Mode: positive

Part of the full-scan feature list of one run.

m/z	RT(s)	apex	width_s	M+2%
146.165	42	2.7e2	4	-
128.021	43	1.9e2	5	-
114.990	43	1.8e2	4	-
110.002	43	8.0e2	3	-
198.939	43	5.9e2	4	-
223.988	43	5.6e2	4	-
200.971	43	3.8e2	4	-
182.963	43	3.5e2	4	-
111.012	43	3.1e2	5	-
112.008	43	3.1e2	5	-
426.901	43	3.0e2	4	55
125.987	43	2.8e2	4	-
442.877	43	2.6e2	4	-
640.884	43	2.6e2	3	57
214.919	43	2.4e2	4	-
638.886	43	2.2e2	4	-
656.863	43	2.1e2	3	-
556.861	43	2.0e2	4	-
382.929	43	1.9e2	4	-
398.906	43	1.7e2	4	-
384.925	43	1.6e2	3	-
655.866	43	1.5e2	4	-
670.846	43	1.5e2	3	-
328.898	43	1.4e2	4	-
202.972	43	1.4e2	3	-
558.860	43	1.3e2	4	-
184.962	43	1.3e2	3	-
201.976	43	1.3e2	3	-
183.966	43	1.3e2	4	-
239.968	43	1.3e2	4	-
672.840	43	1.3e2	4	-
224.992	44	2.3e2	4	-
312.921	44	2.3e2	4	-
225.990	44	2.0e2	4	-
151.037	44	1.5e2	5	-
542.882	44	1.3e2	4	-
216.953	44	1.3e2	4	-
541.884	44	1.3e2	3	-
131.129	45	2.8e2	5	-
114.104	45	2.3e2	3	-
322.866	46	4.4e2	2	-
236.906	46	2.3e2	2	-
404.828	46	1.9e2	2	-
542.731	47	2.0e3	3	57
206.882	47	1.9e3	3	-
716.618	47	6.2e2	2	-
632.656	47	5.7e2	3	-
800.579	47	4.6e2	2	-
718.615	47	4.3e2	2	-
626.695	47	4.2e2	3	-
794.623	47	4.0e2	2	-
634.652	47	3.6e2	3	-
802.579	47	3.5e2	2	-
796.621	47	3.2e2	3	-
712.658	47	3.2e2	2	-
880.581	47	3.1e2	2	-
1048.506	47	2.6e2	2	-
1054.473	47	2.5e2	2	-
294.848	47	1.9e2	3	-
526.760	47	1.6e2	3	-
882.573	47	1.5e2	3	-
466.726	47	1.5e2	2	-
290.846	48	3.6e3	4	-
458.769	48	1.6e3	3	-
292.848	48	1.3e3	4	-
122.923	48	1.2e3	4	-
460.769	48	7.3e2	3	-
208.886	48	7.2e2	4	-
374.809	48	2.9e2	3	-
124.925	48	2.7e2	4	-
532.705	48	8.7e2	2	-
784.595	48	2.5e2	2	-
868.557	48	2.2e2	2	-
952.520	48	1.7e2	3	-
956.519	48	1.3e2	2	-
112.896	49	6.4e2	2	-
114.895	49	3.3e2	2	-
222.988	49	1.4e3	2	-
208.973	49	8.6e2	2	-
181.962	49	8.3e2	2	-
251.032	49	5.5e2	2	-
224.988	49	2.6e2	2	-
210.973	49	1.4e2	2	-
323.940	50	4.8e2	2	-
213.077	50	1.9e2	2	-
947.540	50	1.3e2	2	-
175.119	50	3.5e2	3	-
442.770	50	2.5e2	2	-
130.047	51	5.3e2	4	-
147.076	51	3.5e2	3	-
139.917	51	1.7e2	4	-
258.111	51	1.6e2	4	-
104.101	51	6.5e2	5	-
148.060	52	4.0e2	3	-
353.085	54	1.8e2	2	-
517.007	55	1.4e2	4	-
263.015	55	4.4e2	7	-
458.187	55	3.5e2	2	-
117.074	55	1.8e2	3	-
382.082	56	6.8e2	3	-
383.082	56	5.5e2	3	-
543.130	56	3.7e2	3	-
490.178	56	2.9e2	2	-
1065.323	56	2.1e2	2	-
127.039	56	2.0e2	3	-
145.052	56	1.3e2	3	-
244.091	56	8.3e2	2	-
664.121	56	3.5e2	3	-
310.094	56	2.2e2	5	-
786.090	56	2.0e2	2	-
348.051	57	6.0e2	6	17
808.085	57	1.8e2	3	-
310.097	57	1.8e2	8	-
465.965	58	4.3e2	5	-
118.086	78	1.8e2	3	-
130.085	79	1.3e2	2	-
348.059	79	1.5e2	4	-
141.960	83	1.3e2	42	-
233.059	88	1.4e2	8	-
308.078	89	2.0e3	5	-
309.096	89	5.3e2	8	-
179.049	89	3.2e2	8	-
1004.230	89	2.3e2	5	30
310.091	89	3.5e2	9	-
735.091	89	1.4e2	7	35
292.086	97	1.3e2	8	-
348.055	98	1.4e2	4	-
118.033	98	1.3e2	8	-
310.096	100	2.8e2	10	-
148.044	101	2.4e2	10	-
348.052	101	1.5e2	14	-
443.972	101	1.5e2	12	-
130.036	102	2.0e2	9	-
292.085	102	1.6e2	6	-
141.960	106	1.4e2	29	-
332.133	110	6.1e2	3	4
307.079	114	2.3e2	4	-
182.082	114	1.5e2	3	-
132.101	119	2.4e2	3	-
121.064	121	3.4e2	3	-
132.102	124	2.5e2	4	-
113.965	128	1.3e2	29	-
180.087	131	1.7e2	2	-
158.963	131	1.4e2	29	-
691.110	134	1.6e2	5	-
132.043	135	1.5e3	4	-
294.100	135	1.5e3	4	9
667.154	135	1.4e3	4	21
374.057	135	5.1e2	4	-
747.111	135	2.9e2	4	28
1094.130	135	2.6e2	4	59
1040.208	135	2.1e2	4	36
134.045	135	1.8e2	4	-
133.053	135	2.0e2	5	-
316.001	135	1.6e2	5	-
721.074	135	1.4e2	5	39
332.059	135	1.3e2	3	-
347.013	137	2.5e2	7	-
427.979	137	1.9e2	6	-
318.058	137	1.3e2	6	-
538.127	139	5.3e2	3	14
227.077	144	1.6e2	4	-
209.044	145	3.2e2	3	-
180.065	145	2.1e2	3	-
226.068	145	7.3e2	3	-
568.170	145	3.6e2	2	-
210.076	145	3.2e2	3	-
552.176	146	3.8e2	2	-
164.072	146	1.6e2	3	-
240.049	153	6.5e2	3	-
120.079	154	5.3e2	3	-
220.119	162	1.3e2	3	-
125.024	165	1.5e2	4	-
238.093	170	5.5e2	2	-
400.145	170	5.1e2	3	16
188.111	170	3.5e2	3	6
453.056	170	1.6e2	4	14
534.026	170	1.6e2	4	-
192.141	174	3.6e2	3	-
146.064	176	3.8e2	2	-
361.029	176	2.1e2	5	-
308.117	176	1.4e2	2	-
113.965	182	1.6e2	63	-
334.035	189	1.4e2	3	-
191.034	193	1.5e2	3	-
188.069	194	3.2e2	3	-
205.096	194	1.3e2	3	-
158.963	198	1.8e2	63	-
548.039	200	3.6e2	3	28
467.075	200	2.7e2	3	-
1041.150	200	2.2e2	3	-
1040.148	200	2.1e2	3	-
1011.195	200	1.3e2	2	-
1043.153	200	1.2e2	2	-
414.153	201	3.0e3	2	-
907.277	201	1.2e3	2	35
862.228	201	1.1e3	3	31
202.121	201	8.6e2	2	-
415.166	201	8.0e2	3	-
253.112	201	5.5e2	4	-
416.162	201	5.1e2	3	-
381.139	201	4.6e2	3	-
254.108	201	4.0e2	4	-
494.118	201	3.3e2	2	-
987.234	201	3.3e2	2	47
184.115	201	2.9e2	3	-
185.121	201	1.5e2	4	-
207.056	201	9.3e2	3	-
253.114	201	4.6e2	3	-
203.131	201	2.0e2	3	-
208.063	201	1.8e2	4	-
942.182	201	1.3e2	4	-
369.111	202	6.5e2	3	-
130.065	202	3.0e2	4	-
817.177	202	1.7e2	3	-
498.170	202	1.5e2	2	-
422.022	202	1.6e2	4	-
207.063	205	2.4e2	3	-
741.227	224	2.0e3	3	12
595.167	224	5.6e2	3	-
433.112	224	3.7e2	3	-
194.068	225	1.3e2	3	-
364.124	225	2.4e2	3	-
398.184	229	1.6e2	2	-
207.058	230	1.0e3	2	-
225.074	230	7.7e2	4	-
441.047	230	2.4e2	3	-
208.071	230	2.3e2	3	-
664.111	230	2.0e2	3	-
665.118	230	1.7e2	3	-
411.086	230	1.7e2	3	-
425.084	230	1.3e2	3	-
387.126	230	1.3e2	4	-
440.040	230	2.9e2	2	-
386.120	230	2.4e2	3	-
404.154	230	1.6e2	2	-
532.998	232	2.2e2	4	-
399.120	233	8.9e2	3	-
237.068	233	6.5e2	3	-
160.075	233	4.4e2	3	-
193.125	235	3.7e2	3	9
207.064	238	4.5e2	3	-
404.153	238	3.6e2	3	-
225.075	238	2.8e2	3	-
440.040	238	2.0e2	3	-
207.137	241	3.3e2	3	-
113.965	242	1.5e2	393	-
1343.355	249	1.6e2	3	-
595.165	255	1.1e3	3	9
433.110	255	2.0e2	4	-
236.181	260	5.4e2	4	-
799.345	267	1.7e2	4	-
160.076	268	2.9e2	5	-
237.068	268	2.5e2	4	-
399.122	268	2.4e2	3	-
207.138	273	1.5e2	4	-
579.170	276	6.8e2	4	8
433.112	277	3.7e2	4	-
736.094	293	2.2e2	4	-
512.207	293	1.6e2	4	12
436.034	293	1.4e2	4	-
207.052	293	1.6e3	4	-
1075.171	293	8.3e2	4	32
340.077	293	7.5e2	5	-
208.072	293	5.2e2	5	-
698.195	293	3.5e2	4	-
703.150	293	2.1e2	3	-
225.077	293	2.0e2	5	-
341.085	294	3.9e2	4	-
1415.257	294	3.9e2	3	-
1045.208	294	3.7e2	4	-
1074.164	294	3.0e2	5	-
323.075	294	2.8e2	3	-
207.415	294	2.8e2	3	-
175.039	294	2.6e2	5	-
737.092	294	1.9e2	4	-
207.480	294	1.9e2	3	-
392.044	294	1.7e2	5	-
679.148	294	1.5e2	3	-
633.108	294	1.3e2	4	-
647.125	294	1.3e3	4	11
325.057	294	2.4e2	9	-
517.134	294	1.4e2	5	-
365.046	298	1.4e2	11	-
207.056	298	1.4e3	4	-
358.112	298	6.6e2	4	5
735.087	298	6.4e2	4	-
734.080	298	3.7e2	4	-
395.006	298	2.9e2	5	33
436.028	298	1.9e2	9	-
363.067	298	1.4e2	5	-
719.101	298	1.2e2	5	-
435.023	299	3.6e2	5	-
705.126	299	3.1e2	4	-
339.070	299	1.3e2	9	-
359.120	299	1.3e2	5	-
379.041	299	1.5e2	9	-
222.098	312	4.0e2	5	-
384.150	313	2.4e2	5	-
437.062	313	2.3e2	5	-
518.029	313	1.4e2	5	-
575.176	325	4.1e2	5	11
202.127	342	1.3e2	6	-
236.113	354	6.1e2	7	12
398.165	354	3.6e2	7	17
532.044	354	1.9e2	8	50
451.077	355	2.7e2	7	19
202.126	356	1.4e2	8	-
158.962	503	2.7e2	359	-
418.222	534	2.7e2	34	-
387.177	535	1.2e3	32	7
404.207	535	1.9e2	12	-
105.070	536	1.5e2	24	-
528.412	735	1.3e2	29	-
440.358	736	1.3e2	29	-
484.384	737	1.5e2	36	-
149.024	766	1.8e2	28	-
658.514	841	1.3e2	53	-
614.487	846	1.4e2	46	-
526.431	847	1.3e2	22	-
570.461	851	1.3e2	83	-
256.265	884	1.3e2	9	-
270.279	894	1.3e2	4	-
282.276	897	7.6e2	12	-
143.961	902	1.3e2	33	-
141.984	911	1.7e2	43	-
111.016	912	9.1e2	113	-
572.475	915	1.3e2	5	-
139.989	917	3.6e2	49	-
100.509	917	3.1e2	48	-
184.986	917	2.6e2	67	-
111.522	917	2.0e2	48	-
143.962	917	1.8e2	48	-
243.885	917	1.4e2	16	-
182.964	917	1.4e2	65	-
113.017	917	1.3e2	45	-
614.499	917	1.3e2	12	-
506.470	919	1.4e2	38	-
140.997	919	1.3e2	58	-
186.982	920	1.3e2	61	-
510.501	922	1.3e2	6	-
496.482	922	1.5e2	10	-
112.016	923	5.2e2	55	-
494.471	923	1.5e2	36	-
482.447	926	1.8e2	3	-
182.968	926	1.3e2	6	-
570.469	928	1.5e2	18	-
454.392	929	1.4e2	2	-
520.488	931	1.5e2	33	-
182.966	933	1.3e2	28	-
508.485	936	1.8e2	42	-
538.531	936	1.4e2	23	-
526.435	938	1.3e2	4	-
506.468	938	1.3e2	35	-
508.481	939	1.5e2	5	-
496.474	940	1.7e2	16	-
538.534	940	1.6e2	5	-
496.482	940	1.6e2	9	-
338.342	941	1.6e2	12	-
548.515	943	1.7e2	35	-
550.532	944	1.9e2	22	-
498.501	945	1.3e2	24	-
548.511	946	1.6e2	3	-
540.540	946	1.4e2	5	-
524.513	947	2.1e2	32	-
528.420	947	1.7e2	37	-
496.475	947	1.6e2	14	-
482.435	948	1.9e2	5	-
562.530	948	1.8e2	67	-
510.500	948	1.9e2	29	-
594.590	948	1.3e2	13	-
564.545	949	2.0e2	93	-
520.483	949	1.4e2	49	-
522.500	949	1.8e2	60	-
546.498	949	1.4e2	20	-
549.511	949	1.3e2	48	-
565.547	950	1.3e2	21	-
604.571	950	1.3e2	9	-
614.500	951	1.8e2	18	-
572.469	951	1.8e2	10	-
548.513	951	1.8e2	28	-
534.499	951	1.7e2	82	-
410.351	951	1.4e2	10	-
494.466	951	1.4e2	21	-
440.363	951	1.9e2	26	-
395.221	951	1.8e2	8	-
508.485	951	1.6e2	12	-
494.459	952	1.4e2	4	-
658.518	952	1.3e2	25	-
550.529	952	2.1e2	46	-
536.517	952	1.9e2	37	-
528.413	952	1.9e2	6	-
408.929	952	1.8e2	6	-
406.929	952	1.4e2	5	-
570.464	953	1.7e2	14	-
560.515	953	1.5e2	28	-
574.532	953	1.3e2	14	-
588.544	954	1.3e2	76	-
608.598	954	1.3e2	11	-
538.529	954	2.0e2	40	-
